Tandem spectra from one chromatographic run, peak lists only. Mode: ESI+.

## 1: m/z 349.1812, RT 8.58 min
111.0845	4
113.0538	5
128.1560	12
151.0942	8
237.2219	6
261.1711	5
303.8445	6
323.9689	6
338.2537	5
347.1469	5
347.2173	6
349.1830	100

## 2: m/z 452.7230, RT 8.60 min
90.9774	5
135.0023	4
171.0659	3
172.9737	3
173.0778	4
190.0232	4
191.0282	5
222.9742	6
237.1116	3
282.8191	7
284.8134	100
285.8175	14
302.7932	4
302.8264	17
303.2604	4
303.8238	5
325.8330	4
367.8809	4
390.2334	4
410.9950	3
434.0359	6
451.1436	5

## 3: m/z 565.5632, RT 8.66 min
107.0484	6
171.0683	4
272.9907	4
281.2943	14
282.2816	74
283.2842	10
284.3007	7
284.8116	4
299.3036	20
300.3114	6
309.3261	17
310.3125	58
310.3476	7
311.3139	17
327.3501	6
353.7980	4
403.7206	4
439.1567	6
542.3259	4
549.8364	6
563.4462	4
565.5645	100

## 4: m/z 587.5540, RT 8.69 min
80.9491	7
82.9428	4
177.1129	8
184.8892	9
190.0183	7
190.9010	5
242.8550	6
279.2151	6
279.2668	5
281.1223	4
348.0566	5
411.9580	5
417.7656	4
472.2460	6
538.9910	6
542.7893	5
558.0208	6
585.3032	7
586.0306	12
587.5473	100

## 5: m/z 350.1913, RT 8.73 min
101.0601	55
153.0156	62
162.1021	83
180.8722	100
211.0531	93
227.0282	69
270.2885	66

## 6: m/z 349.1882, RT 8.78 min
181.9491	5
309.1622	4
347.1654	17
349.1849	100

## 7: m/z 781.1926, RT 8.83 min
149.0680	71
208.9077	46
267.1176	73
285.0092	44
300.0786	66
345.1387	54
346.7705	46
347.7874	68
355.0703	100
369.7987	44
372.0939	71
385.2399	44
402.7307	44
431.0950	95
446.1303	59
466.7066	44
471.6905	51
484.6971	90
521.0512	46
541.0020	54
566.6733	44
761.5064	49

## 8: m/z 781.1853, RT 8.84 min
106.0244	3
225.0626	4
231.0075	3
258.8155	5
280.0879	4
299.0582	4
299.0959	3
300.0615	8
301.0575	9
305.0321	3
313.9128	5
342.7646	6
356.1034	5
371.0749	5
371.0963	5
400.7387	3
445.1217	5
531.8127	4
671.5510	4
777.2060	3
779.1559	4
781.1870	100

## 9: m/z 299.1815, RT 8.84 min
89.0550	4
123.0834	7
251.8650	4
263.2431	5
283.1626	5
299.1822	100

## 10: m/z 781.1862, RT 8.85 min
167.0579	3
209.0133	3
223.0739	5
231.1122	3
268.9861	3
281.1797	3
284.8164	3
285.0081	4
286.9568	4
299.0620	6
301.0427	3
326.3041	3
357.0813	3
364.8704	3
371.1100	5
373.0926	6
430.0857	3
445.1068	3
447.1171	6
521.1360	5
615.3165	5
781.1896	100

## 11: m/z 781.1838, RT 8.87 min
203.0478	6
209.0502	5
225.0711	5
226.0261	8
285.0065	5
288.0123	5
300.0241	6
351.8987	7
355.0693	5
357.0773	7
359.0642	5
361.0496	6
373.1108	8
410.7600	5
419.9839	5
429.0532	6
443.6986	9
446.1397	9
450.1560	6
459.4544	5
543.6942	5
781.1808	100

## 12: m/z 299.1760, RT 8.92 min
90.9745	100
241.1560	100

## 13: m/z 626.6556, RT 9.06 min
164.9591	3
190.9020	6
245.9403	6
246.9280	4
247.9301	6
248.9113	4
285.9528	4
290.8179	4
291.9420	5
330.9670	5
331.9322	4
332.9638	4
353.9606	5
394.9715	8
395.9722	4
412.9829	4
415.9788	4
477.0022	5
541.0111	14
623.0313	100
624.0367	40
625.0375	9

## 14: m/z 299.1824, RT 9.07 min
173.0972	8
193.1006	7
195.1410	8
253.0839	9
253.1746	6
293.9193	6
297.1785	10
297.2433	10
299.1841	100

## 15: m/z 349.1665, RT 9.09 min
179.0878	44
205.0864	47
217.1010	93
333.1977	100
347.1183	42
347.1642	65
347.2027	79

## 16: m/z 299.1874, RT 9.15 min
133.0775	67
133.1024	49
172.0900	58
184.8946	58
253.1778	100
260.1801	77
283.1147	40
297.2488	60

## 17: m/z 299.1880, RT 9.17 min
90.9789	13
184.8891	7
254.0934	7
261.0729	5
283.1750	16
284.1788	7
297.2379	11
299.1850	100

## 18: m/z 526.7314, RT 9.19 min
97.1060	10
120.9816	6
176.0813	10
184.8855	6
189.0136	9
190.9013	100
190.9547	6
191.8991	13
193.0919	5
199.1639	10
205.1044	6
227.0447	6
237.1125	8
267.1114	7
281.0960	6
310.2563	6
330.9944	6
406.9707	6
409.0057	6
451.2997	5
504.4648	5
525.1099	6

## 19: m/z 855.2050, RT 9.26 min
190.8947	7
202.8978	7
208.9121	7
225.0408	7
228.1043	8
261.1256	12
281.0485	8
299.0593	7
302.8215	7
349.2098	8
352.0883	7
355.0667	14
356.0657	16
371.0875	14
374.0992	7
461.1690	8
520.1841	7
520.9819	13
573.2454	8
685.1688	8
852.2627	11
855.2095	100

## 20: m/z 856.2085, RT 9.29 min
120.9899	11
157.1016	14
167.0788	12
173.0815	13
190.8991	34
206.9177	12
245.0792	11
258.8946	10
284.8145	19
316.0142	13
351.2535	11
356.0617	16
359.8102	19
367.7775	11
374.0943	11
527.3746	16
663.0464	16
669.0153	14
760.8135	14
815.1015	11
854.0568	14
856.2125	100

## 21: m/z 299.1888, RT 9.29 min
115.9660	76
135.0037	68
161.0698	43
174.1349	57
195.1245	43
253.1824	100
282.2813	43
283.0887	54

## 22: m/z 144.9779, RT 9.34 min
98.1002	4
121.9653	100
123.9668	11
131.9611	4

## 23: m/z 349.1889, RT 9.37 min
165.1149	83
180.0873	93
182.9583	87
189.0171	87
216.0324	63
217.1590	60
333.2088	67
347.1647	100

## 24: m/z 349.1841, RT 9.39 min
89.0573	4
151.0987	4
220.9581	3
291.1194	4
329.1743	4
330.1227	4
332.2203	3
347.1797	10
349.1835	100

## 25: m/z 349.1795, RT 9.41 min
129.0577	4
132.0547	2
148.1103	2
149.1272	3
191.1390	3
208.9132	4
218.0795	2
333.3215	3
347.1780	2
347.2115	2
349.1833	100

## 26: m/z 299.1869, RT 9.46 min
97.1014	48
147.0929	46
162.9976	37
184.8999	54
223.1132	50
244.9118	40
253.1784	37
259.8720	31
297.2352	100

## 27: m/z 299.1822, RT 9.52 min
80.9464	62
85.0285	81
90.9758	100
129.9814	50
137.1084	75
153.1258	59
187.0906	66
223.0845	81
253.8952	84
283.1833	72

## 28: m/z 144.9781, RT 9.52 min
104.0441	5
121.9657	100
123.9656	6
131.9620	11
144.9812	13

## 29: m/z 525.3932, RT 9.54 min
178.0596	5
188.0179	5
188.8828	9
190.9014	100
191.9102	7
191.9293	6
206.9230	9
208.9144	10
209.9122	9
210.9099	12
253.1392	5
253.8046	7
263.0951	5
288.9330	6
345.9328	5
356.1890	6
385.1445	5
393.2230	6
434.1499	5
482.2888	8
509.3957	6
525.3907	37

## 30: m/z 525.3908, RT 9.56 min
106.9628	7
116.0687	6
188.9081	13
188.9963	7
190.9012	100
206.9174	12
208.9123	10
225.0649	7
243.0359	11
254.9861	6
258.0514	6
268.8221	7
288.9919	7
299.1029	7
306.9749	10
330.1128	9
336.3279	6
407.3070	8
481.0593	7
522.6066	9
523.0214	7
525.3958	22

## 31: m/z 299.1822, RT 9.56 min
89.0579	8
152.0800	10
179.1764	5
184.8876	10
240.2363	5
243.1572	7
253.1746	5
256.1595	6
258.1220	5
272.1364	6
282.0460	6
297.1590	7
299.1852	100

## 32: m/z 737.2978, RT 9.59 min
99.0805	6
173.0755	9
184.8817	8
232.0896	5
233.0984	7
242.8424	7
249.1476	5
253.8476	7
305.2061	8
308.8226	9
314.9826	8
429.1724	5
457.2685	18
533.5048	6
569.3820	100
570.3785	46
570.4199	11
571.2732	6
571.3882	5
586.8981	5
734.9091	8
735.1172	9

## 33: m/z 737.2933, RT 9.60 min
187.1050	5
222.9137	4
273.9757	5
311.1331	4
340.9221	4
363.1836	4
373.1952	6
375.3019	6
401.1360	5
425.3021	4
457.2533	6
458.3155	6
551.6953	6
568.0742	4
569.3150	5
569.3826	100
570.3664	26
571.3835	11
681.0594	4
717.4091	4
735.1191	5
735.3061	6

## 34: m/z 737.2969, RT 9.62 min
217.1072	6
235.0912	8
290.8784	7
296.9666	8
312.9407	9
316.2634	7
331.1706	7
401.2007	6
438.1561	7
457.2576	15
513.9855	7
527.2765	7
569.0057	8
569.3809	100
570.3961	38
571.4191	9
573.9537	6
691.8104	8
734.6923	12
734.8940	13
734.9816	8
735.0912	9

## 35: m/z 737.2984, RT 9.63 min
135.0018	5
175.1043	5
229.0776	4
261.8763	5
284.8067	4
292.9548	6
374.1967	7
398.9717	6
400.7325	4
442.2169	5
457.2709	13
498.2809	5
509.2564	5
521.7908	5
568.9282	5
569.3859	100
570.3775	55
582.7814	5
729.3111	5
734.0732	5
734.9139	8
735.4966	6

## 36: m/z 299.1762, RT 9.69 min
148.0013	59
153.0482	81
155.1533	69
173.0916	100
185.0406	66
218.1277	59
233.0151	78
253.1786	53
297.1382	69

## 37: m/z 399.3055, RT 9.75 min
133.9781	6
147.9521	7
148.9554	7
153.0719	9
155.9700	7
184.9769	7
188.0040	8
190.9637	10
201.0188	8
226.9799	8
231.0390	7
232.1005	6
243.1805	11
246.9771	8
250.9133	6
270.1064	7
315.9700	6
368.0041	7
372.9544	7
378.0064	7
378.9921	11
399.3069	100

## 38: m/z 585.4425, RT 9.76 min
80.9478	29
82.9422	12
123.0425	5
189.0081	5
190.9058	14
209.0846	5
248.8642	13
249.0697	5
249.8627	9
251.1235	5
257.9326	6
266.9781	6
268.9592	5
321.1690	5
349.1980	6
354.9937	6
415.8961	5
530.4650	5
539.0781	7
541.2396	5
543.0194	8
585.4441	100

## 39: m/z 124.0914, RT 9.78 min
82.0636	100
83.0414	96
83.0611	68
107.0620	84

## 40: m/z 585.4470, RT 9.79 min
80.9480	3
90.9763	1
101.0685	2
138.1008	1
148.9349	2
185.8898	1
190.9075	3
195.0935	2
228.0078	2
248.8792	1
295.1137	3
336.9854	2
340.1471	2
343.0750	1
384.8752	1
416.9915	2
456.3161	1
468.9623	2
529.3815	2
542.9948	2
558.0026	2
585.4464	100

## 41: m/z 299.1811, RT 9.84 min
82.9439	5
154.0823	4
155.0228	3
158.9674	3
165.0089	3
184.8869	5
221.1148	3
231.0587	8
232.9939	4
256.9152	3
279.1631	3
283.1815	7
299.1833	100

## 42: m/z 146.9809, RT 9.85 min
123.9651	100
124.9654	8
133.9564	5
146.9808	21

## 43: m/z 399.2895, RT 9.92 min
80.9463	39
115.9657	82
116.9595	51
117.9636	82
118.9668	37
151.9727	52
165.0031	40
184.9948	48
231.1262	33
271.9331	33
286.8196	40
296.9883	42
300.9055	34
309.0610	55
316.9729	46
317.1570	55
339.2104	54
355.2050	37
377.9971	100
395.0039	36
397.2865	51
397.3464	46

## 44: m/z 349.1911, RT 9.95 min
119.9761	69
135.0022	60
225.1274	63
284.0943	60
290.1376	57
322.1460	57
324.9808	100
327.8629	69
332.9715	60
347.1242	57
347.1602	80
347.2007	66
347.2288	69

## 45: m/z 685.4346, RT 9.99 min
80.9466	2
116.0709	1
124.0919	1
180.8771	1
190.8971	1
216.9175	1
217.1048	1
300.9846	1
351.0033	1
371.9543	1
377.1301	1
419.8564	1
449.2055	1
517.0002	1
526.6993	1
592.8701	1
665.0360	1
669.7532	1
682.5806	1
683.4061	1
683.5587	1
685.4388	100

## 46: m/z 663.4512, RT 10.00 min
167.0694	9
179.1100	10
238.9827	8
249.1920	8
295.1261	7
327.0794	14
366.7971	7
383.1432	39
439.2031	16
440.2008	11
479.3401	9
495.2704	50
496.2585	12
497.2697	10
551.3304	40
551.3801	11
552.3351	23
607.3866	13
608.4183	10
609.4042	10
622.0190	9
663.4591	100

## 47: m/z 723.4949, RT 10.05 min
439.2051	5
495.2636	5
551.3315	5
607.3889	4
663.4562	11
664.4542	3
685.4351	100
686.4384	26
687.4442	4

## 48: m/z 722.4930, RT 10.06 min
327.0757	4
439.2063	8
495.2593	10
551.3297	16
552.3326	3
607.3807	7
663.4461	21
664.4596	9
685.4370	100
686.4412	23

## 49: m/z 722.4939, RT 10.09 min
439.2058	8
495.2660	4
551.3342	5
607.3936	5
663.4517	14
664.4597	8
685.4379	100
686.4420	18

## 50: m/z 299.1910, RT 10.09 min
82.9459	56
184.8861	54
195.0947	100
195.1384	77
227.1090	67
231.0069	74
243.1690	44
253.1837	97
253.9186	51
257.1558	69
296.9155	51

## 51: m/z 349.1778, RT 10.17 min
211.8644	19
223.0871	23
223.1459	25
267.1440	29
285.1853	25
291.1632	23
303.9773	27
306.9627	25
344.0010	29
347.1686	100
347.2045	36
347.3374	30

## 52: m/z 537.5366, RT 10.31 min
107.9635	8
170.9624	11
240.0588	11
281.2969	45
282.2179	8
282.2804	100
283.2826	79
299.1087	11
299.3055	35
299.3436	9
301.8157	10
335.9695	10
353.1949	10
363.7813	13
366.9751	11
397.0105	8
397.1550	9
477.2766	10
497.0422	12
516.9924	8
535.3302	21
537.5403	74

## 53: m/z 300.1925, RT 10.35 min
90.9738	80
101.0703	80
107.9666	82
115.9650	49
133.0862	59
135.0084	67
151.0951	67
161.0211	69
184.8882	100
231.0896	62
255.1654	56
258.7241	51
298.0769	77

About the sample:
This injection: blank injection
